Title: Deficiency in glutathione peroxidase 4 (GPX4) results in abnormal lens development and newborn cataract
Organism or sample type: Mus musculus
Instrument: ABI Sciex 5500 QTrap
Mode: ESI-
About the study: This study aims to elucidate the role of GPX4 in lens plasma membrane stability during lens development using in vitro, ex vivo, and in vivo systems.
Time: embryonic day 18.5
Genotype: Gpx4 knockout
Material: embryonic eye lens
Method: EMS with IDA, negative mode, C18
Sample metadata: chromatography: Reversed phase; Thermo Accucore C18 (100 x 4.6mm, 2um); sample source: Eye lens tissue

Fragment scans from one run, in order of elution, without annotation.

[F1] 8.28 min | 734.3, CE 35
268.7, Intensität 100.00 / 430.5, Intensität 62.50 / 297.9, Intensität 44.68 / 279.6, Intensität 41.09 / 313.9, Intensität 39.28 / 487.7, Intensität 37.50 / 412.8, Intensität 35.72 / 428.2, Intensität 32.15 /
441.4, Intensität 32.15 / 320.4, Intensität 28.56 / 418.4, Intensität 28.56 / 305.4, Intensität 26.78 / 363.4, Intensität 25.00 / 509.6, Intensität 25.00 / 297.5, Intensität 17.86 / 376.6, Intensität 17.86 /
649.8, Intensität 16.08 / 262.5, Intensität 14.28

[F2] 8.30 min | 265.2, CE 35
244.4, Intensität 100.00 / 109.4, Intensität 47.89 / 110.4, Intensität 29.94 / 216.5, Intensität 27.55 / 198.8, Intensität 25.15 / 140.2, Intensität 23.95 / 204.5, Intensität 19.76 / 180.4, Intensität 17.37 /
196.1, Intensität 16.76 / 224.2, Intensität 15.57 / 136.3, Intensität 13.77 / 138.3, Intensität 11.97 / 224.8, Intensität 11.38 / 178.3, Intensität 10.78 / 128.3, Intensität 8.98 / 176.3, Intensität 8.98 /
220.4, Intensität 7.78 / 146.3, Intensität 6.59

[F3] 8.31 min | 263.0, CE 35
242.5, Intensität 100.00 / 222.3, Intensität 41.37 / 178.4, Intensität 27.32 / 154.5, Intensität 16.79 / 222.8, Intensität 13.66 / 198.4, Intensität 12.10 / 202.2, Intensität 12.10 / 127.9, Intensität 8.20 /
138.4, Intensität 8.20 / 136.4, Intensität 6.25 / 156.3, Intensität 6.25 / 199.0, Intensität 6.25 / 120.3, Intensität 5.46 / 153.0, Intensität 4.69 / 217.3, Intensität 4.69 / 214.5, Intensität 3.51 /
182.5, Intensität 3.12 / 234.3, Intensität 3.12

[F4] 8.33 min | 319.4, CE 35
319.4, Intensität 100.00 / 298.3, Intensität 48.85 / 299.5, Intensität 30.20 / 214.3, Intensität 23.27 / 215.5, Intensität 19.08 / 166.3, Intensität 15.10 / 258.4, Intensität 15.10 / 194.3, Intensität 13.83 /
254.3, Intensität 13.22 / 218.3, Intensität 12.78 / 234.4, Intensität 12.37 / 278.3, Intensität 12.16 / 144.3, Intensität 10.28 / 186.3, Intensität 9.64 / 231.4, Intensität 9.64 / 238.4, Intensität 9.64 /
301.2, Intensität 9.64 / 197.0, Intensität 9.44

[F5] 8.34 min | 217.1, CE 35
196.3, Intensität 100.00 / 217.4, Intensität 45.85 / 156.4, Intensität 37.52 / 188.5, Intensität 37.52 / 166.1, Intensität 35.44 / 146.0, Intensität 31.27 / 128.4, Intensität 29.19 / 152.4, Intensität 25.00 /
112.3, Intensität 22.92 / 112.9, Intensität 22.92 / 173.4, Intensität 16.66 / 176.2, Intensität 16.66 / 132.1, Intensität 14.60 / 171.0, Intensität 12.50

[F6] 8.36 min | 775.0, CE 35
590.6, Intensität 100.00 / 486.5, Intensität 94.43 / 304.1, Intensität 88.87 / 430.3, Intensität 85.21 / 360.5, Intensität 79.64 / 442.6, Intensität 62.94 / 338.3, Intensität 59.28 / 450.4, Intensität 59.28 /
654.4, Intensität 59.28 / 610.5, Intensität 57.42 / 628.6, Intensität 57.42 / 550.6, Intensität 55.57 / 530.5, Intensität 53.71 / 570.6, Intensität 53.71 / 674.6, Intensität 53.71 / 426.4, Intensität 51.86 /
474.5, Intensität 50.00 / 402.3, Intensität 48.14

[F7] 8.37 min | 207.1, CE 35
162.4, Intensität 100.00 / 186.4, Intensität 92.84 / 166.4, Intensität 38.42 / 118.3, Intensität 35.20 / 207.4, Intensität 32.01 / 178.3, Intensität 25.60 / 191.4, Intensität 16.00 / 146.1, Intensität 12.80 /
134.4, Intensität 12.00 / 162.9, Intensität 11.20 / 204.3, Intensität 11.20 / 160.1, Intensität 7.20 / 179.2, Intensität 6.40

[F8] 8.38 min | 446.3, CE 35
361.5, Intensität 100.00 / 429.6, Intensität 82.42 / 416.6, Intensität 59.33 / 360.6, Intensität 34.28 / 389.6, Intensität 27.54 / 171.5, Intensität 12.92 / 385.5, Intensität 11.43 / 405.4, Intensität 8.69 /
168.4, Intensität 7.54 / 425.4, Intensität 7.20 / 298.1, Intensität 5.94 / 359.5, Intensität 4.91 / 322.4, Intensität 4.68 / 406.3, Intensität 4.57 / 329.3, Intensität 4.46 / 401.8, Intensität 4.46 /
428.8, Intensität 4.34 / 341.5, Intensität 4.23

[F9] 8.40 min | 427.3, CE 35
369.7, Intensität 100.00 / 368.6, Intensität 19.58 / 366.5, Intensität 16.00 / 346.4, Intensität 8.11 / 406.5, Intensität 7.52 / 386.4, Intensität 7.28 / 338.4, Intensität 5.73 / 370.7, Intensität 5.25 /
342.3, Intensität 5.13 / 326.6, Intensität 3.94 / 302.5, Intensität 3.58 / 318.4, Intensität 3.46 / 367.6, Intensität 3.46 / 207.3, Intensität 3.34

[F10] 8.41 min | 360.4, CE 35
360.4, Intensität 100.00 / 340.4, Intensität 65.26 / 320.3, Intensität 38.33 / 300.5, Intensität 33.61 / 341.2, Intensität 18.97 / 171.5, Intensität 17.79 / 339.5, Intensität 17.40 / 186.7, Intensität 16.61 /
317.5, Intensität 11.86 / 319.5, Intensität 10.67 / 254.5, Intensität 9.48 / 216.3, Intensität 7.91 / 255.4, Intensität 7.91 / 144.2, Intensität 7.12 / 316.3, Intensität 7.12 / 312.4, Intensität 5.14 /
210.7, Intensität 4.74 / 204.2, Intensität 3.16

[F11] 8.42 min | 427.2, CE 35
369.6, Intensität 100.00 / 368.7, Intensität 32.40 / 406.4, Intensität 13.73 / 370.8, Intensität 10.65 / 366.4, Intensität 10.03 / 346.5, Intensität 9.42 / 386.4, Intensität 7.71 / 408.7, Intensität 7.56 /
342.5, Intensität 7.25 / 302.5, Intensität 5.71 / 326.6, Intensität 5.71 / 207.6, Intensität 5.55 / 318.5, Intensität 5.25 / 343.5, Intensität 4.93 / 380.6, Intensität 3.39 / 300.2, Intensität 3.08

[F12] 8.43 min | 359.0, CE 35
338.3, Intensität 100.00 / 298.3, Intensität 75.00 / 254.4, Intensität 65.64 / 318.3, Intensität 64.60 / 234.4, Intensität 35.42 / 274.4, Intensität 26.05 / 232.1, Intensität 21.88 / 330.7, Intensität 20.85 /
340.6, Intensität 20.85 / 299.0, Intensität 18.75 / 142.2, Intensität 15.62 / 278.2, Intensität 8.33 / 316.4, Intensität 8.33 / 356.4, Intensität 7.29 / 339.8, Intensität 5.21 / 284.3, Intensität 4.17

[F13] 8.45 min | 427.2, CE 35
369.6, Intensität 100.00 / 366.3, Intensität 49.36 / 406.5, Intensität 35.18 / 368.7, Intensität 32.77 / 386.5, Intensität 21.85 / 378.2, Intensität 13.76 / 370.7, Intensität 11.33 / 344.5, Intensität 9.71 /
262.2, Intensität 9.30 / 306.5, Intensität 9.30 / 380.7, Intensität 8.50 / 346.5, Intensität 8.09 / 356.2, Intensität 6.07 / 322.7, Intensität 5.66 / 381.3, Intensität 4.86 / 408.7, Intensität 3.64

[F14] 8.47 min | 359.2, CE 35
254.4, Intensität 100.00 / 338.4, Intensität 81.46 / 318.4, Intensität 70.35 / 316.4, Intensität 59.60 / 298.3, Intensität 48.88 / 310.4, Intensität 22.21 / 356.6, Intensität 21.09 / 274.5, Intensität 18.51 /
230.5, Intensität 14.07 / 270.1, Intensität 13.33 / 342.5, Intensität 13.33 / 314.6, Intensität 12.95 / 252.3, Intensität 11.85 / 234.3, Intensität 11.47 / 226.8, Intensität 11.10 / 294.1, Intensität 10.73 /
250.4, Intensität 9.99 / 278.2, Intensität 8.51

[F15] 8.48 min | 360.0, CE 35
339.5, Intensität 100.00 / 319.5, Intensität 73.47 / 299.5, Intensität 70.77 / 144.2, Intensität 64.65 / 255.2, Intensität 51.35 / 341.3, Intensität 35.38 / 279.5, Intensität 33.64 / 275.3, Intensität 32.74 /
315.8, Intensität 32.74 / 259.1, Intensität 26.55 / 235.5, Intensität 25.68 / 313.6, Intensität 25.68 / 295.1, Intensität 24.77 / 186.4, Intensität 23.00 / 226.0, Intensität 22.13 / 357.6, Intensität 21.25 /
321.2, Intensität 14.17 / 100.1, Intensität 13.27

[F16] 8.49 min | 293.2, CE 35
274.2, Intensität 100.00 / 192.7, Intensität 88.02 / 272.3, Intensität 70.27 / 235.6, Intensität 50.00 / 252.5, Intensität 48.09 / 220.5, Intensität 46.21 / 191.5, Intensität 43.04 / 248.7, Intensität 33.55 /
135.5, Intensität 27.23 / 232.7, Intensität 24.04 / 180.2, Intensität 21.52 / 212.5, Intensität 20.89 / 164.3, Intensität 18.36 / 198.2, Intensität 15.82 / 208.6, Intensität 15.82 / 228.5, Intensität 13.93 /
244.2, Intensität 12.02 / 232.3, Intensität 10.13

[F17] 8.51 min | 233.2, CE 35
214.3, Intensität 100.00 / 186.5, Intensität 33.42 / 192.3, Intensität 23.29 / 212.5, Intensität 17.61 / 204.3, Intensität 13.73 / 116.6, Intensität 11.35 / 148.0, Intensität 10.44 / 172.3, Intensität 10.44 /
185.5, Intensität 10.44 / 164.5, Intensität 8.66 / 188.4, Intensität 8.35 / 144.1, Intensität 7.16 / 164.1, Intensität 3.58 / 203.8, Intensität 3.58 / 213.2, Intensität 3.58 / 205.0, Intensität 3.28

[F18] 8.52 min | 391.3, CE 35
171.5, Intensität 100.00 / 330.4, Intensität 6.27 / 370.5, Intensität 5.94 / 266.4, Intensität 3.81 / 350.5, Intensität 3.73 / 155.4, Intensität 3.56

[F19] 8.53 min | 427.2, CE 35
406.5, Intensität 100.00 / 326.4, Intensität 56.07 / 386.5, Intensität 51.71 / 346.3, Intensität 50.87 / 344.7, Intensität 40.52 / 318.5, Intensität 31.01 / 282.5, Intensität 25.00 / 366.5, Intensität 25.00 /
320.1, Intensität 22.41 / 262.5, Intensität 18.97 / 370.3, Intensität 17.24 / 302.7, Intensität 15.51 / 378.4, Intensität 14.65 / 304.4, Intensität 12.93 / 302.3, Intensität 11.21 / 380.9, Intensität 8.62 /
300.1, Intensität 6.89 / 362.7, Intensität 6.03

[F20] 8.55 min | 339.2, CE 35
318.4, Intensität 100.00 / 298.3, Intensität 83.98 / 278.5, Intensität 32.97 / 162.5, Intensität 21.86 / 214.2, Intensität 21.86 / 319.6, Intensität 18.40 / 320.5, Intensität 13.88 / 194.5, Intensität 13.19 /
254.4, Intensität 11.81 / 258.6, Intensität 11.45 / 170.3, Intensität 11.10 / 250.3, Intensität 10.76 / 234.4, Intensität 10.42 / 182.4, Intensität 9.72 / 222.4, Intensität 8.68 / 210.3, Intensität 8.33 /
280.3, Intensität 7.29 / 290.3, Intensität 7.29

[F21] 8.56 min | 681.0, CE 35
680.7, Intensität 100.00 / 412.4, Intensität 69.82 / 660.6, Intensität 61.33 / 476.5, Intensität 58.50 / 496.5, Intensität 53.76 / 600.5, Intensität 50.93 / 516.5, Intensität 41.50 / 456.3, Intensität 34.91 /
338.2, Intensität 33.96 / 520.4, Intensität 33.96 / 388.6, Intensität 33.01 / 445.3, Intensität 31.13 / 580.6, Intensität 31.13 / 360.4, Intensität 30.20 / 416.6, Intensität 30.20 / 335.0, Intensität 28.30 /
372.3, Intensität 27.37 / 640.6, Intensität 27.37

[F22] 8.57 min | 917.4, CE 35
389.6, Intensität 100.00 / 388.6, Intensität 58.01 / 917.4, Intensität 50.00 / 390.7, Intensität 42.97 / 609.0, Intensität 34.23 / 607.9, Intensität 32.52 / 437.7, Intensität 22.57 / 480.7, Intensität 19.18 /
436.8, Intensität 18.93 / 479.6, Intensität 17.96 / 346.6, Intensität 17.71 / 401.6, Intensität 17.48 / 699.0, Intensität 14.56 / 347.7, Intensität 14.32 / 348.7, Intensität 13.83 / 491.7, Intensität 13.59 /
478.5, Intensität 12.87 / 472.6, Intensität 10.44

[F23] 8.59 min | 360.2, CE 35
339.4, Intensität 100.00 / 319.5, Intensität 85.35 / 144.3, Intensität 73.06 / 299.4, Intensität 37.71 / 317.6, Intensität 33.09 / 275.5, Intensität 31.53 / 171.6, Intensität 26.92 / 236.3, Intensität 23.08 /
357.5, Intensität 23.08 / 185.3, Intensität 22.32 / 100.0, Intensität 20.76 / 340.8, Intensität 20.76 / 206.1, Intensität 16.92 / 255.0, Intensität 15.38 / 300.3, Intensität 14.62 / 279.3, Intensität 12.31 /
271.2, Intensität 11.54 / 331.2, Intensität 10.77

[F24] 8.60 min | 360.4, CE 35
360.4, Intensität 100.00 / 340.4, Intensität 60.42 / 300.5, Intensität 32.99 / 320.4, Intensität 21.64 / 144.4, Intensität 15.31 / 256.1, Intensität 11.61 / 274.6, Intensität 8.71 / 275.7, Intensität 8.71 /
254.3, Intensität 7.38 / 299.7, Intensität 7.38 / 272.4, Intensität 6.86 / 208.3, Intensität 6.60 / 316.5, Intensität 6.34 / 323.6, Intensität 5.54 / 343.0, Intensität 4.75 / 232.5, Intensität 4.22 /
318.3, Intensität 4.22 / 319.4, Intensität 4.22

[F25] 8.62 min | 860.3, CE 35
860.2, Intensität 100.00 / 305.8, Intensität 25.24 / 633.6, Intensität 25.24 / 297.1, Intensität 23.30 / 526.5, Intensität 23.30 / 557.7, Intensität 22.33 / 562.8, Intensität 22.33 / 318.4, Intensität 17.48 /
423.7, Intensität 17.48 / 437.5, Intensität 17.48 / 303.8, Intensität 15.54 / 386.5, Intensität 15.54 / 464.5, Intensität 14.56 / 606.8, Intensität 14.56 / 380.5, Intensität 13.59 / 417.4, Intensität 13.59 /
531.6, Intensität 13.59 / 460.1, Intensität 12.62

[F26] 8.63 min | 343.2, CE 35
322.4, Intensität 100.00 / 302.4, Intensität 31.08 / 282.4, Intensität 29.02 / 240.3, Intensität 12.47 / 296.7, Intensität 12.24 / 236.4, Intensität 10.89 / 324.4, Intensität 10.21 / 192.4, Intensität 9.30 /
274.3, Intensität 8.62 / 262.5, Intensität 7.71 / 214.3, Intensität 6.58 / 198.4, Intensität 5.90 / 218.6, Intensität 5.90 / 254.3, Intensität 5.44 / 180.4, Intensität 5.21 / 242.6, Intensität 4.76 /
216.5, Intensität 4.54 / 298.2, Intensität 4.31

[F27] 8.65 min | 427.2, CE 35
406.3, Intensität 100.00 / 344.5, Intensität 62.27 / 386.5, Intensität 56.61 / 346.5, Intensität 52.84 / 318.3, Intensität 38.69 / 326.4, Intensität 37.76 / 366.5, Intensität 35.85 / 322.4, Intensität 33.00 /
340.4, Intensität 31.13 / 324.6, Intensität 29.25 / 302.4, Intensität 26.42 / 362.4, Intensität 23.59 / 369.8, Intensität 22.65 / 298.0, Intensität 21.71 / 358.3, Intensität 20.75 / 208.8, Intensität 13.21 /
300.3, Intensität 11.33 / 341.4, Intensität 11.33

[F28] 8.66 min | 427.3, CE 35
424.6, Intensität 100.00 / 366.4, Intensität 91.86 / 342.5, Intensität 68.39 / 346.5, Intensität 57.14 / 344.5, Intensität 48.98 / 319.0, Intensität 39.81 / 386.3, Intensität 37.76 / 406.5, Intensität 33.70 /
300.5, Intensität 31.65 / 318.5, Intensität 28.57 / 326.4, Intensität 26.54 / 410.6, Intensität 26.54 / 298.4, Intensität 24.49 / 369.7, Intensität 24.49 / 302.5, Intensität 21.43 / 338.6, Intensität 20.40 /
340.3, Intensität 19.39 / 320.2, Intensität 16.32

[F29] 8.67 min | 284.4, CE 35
284.4, Intensität 100.00 / 244.3, Intensität 60.45 / 264.3, Intensität 60.45 / 180.1, Intensität 50.84 / 216.4, Intensität 23.15 / 240.0, Intensität 22.59 / 224.4, Intensität 20.91 / 195.5, Intensität 19.21 /
220.3, Intensität 18.64 / 132.1, Intensität 18.08 / 152.5, Intensität 14.69 / 192.5, Intensität 14.13 / 204.4, Intensität 12.99 / 200.4, Intensität 10.74 / 218.3, Intensität 7.35 / 182.6, Intensität 6.78 /
196.1, Intensität 6.78 / 160.4, Intensität 6.21

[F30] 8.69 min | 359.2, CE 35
338.5, Intensität 100.00 / 318.4, Intensität 89.42 / 254.4, Intensität 71.24 / 298.3, Intensität 66.27 / 359.5, Intensität 66.27 / 316.7, Intensität 54.14 / 294.6, Intensität 22.08 / 339.3, Intensität 22.08 /
272.3, Intensität 19.33 / 278.2, Intensität 17.66 / 356.5, Intensität 17.11 / 185.0, Intensität 14.91 / 250.5, Intensität 14.36 / 312.8, Intensität 13.25 / 274.3, Intensität 12.70 / 310.4, Intensität 7.18 /
226.2, Intensität 6.62 / 213.9, Intensität 5.52
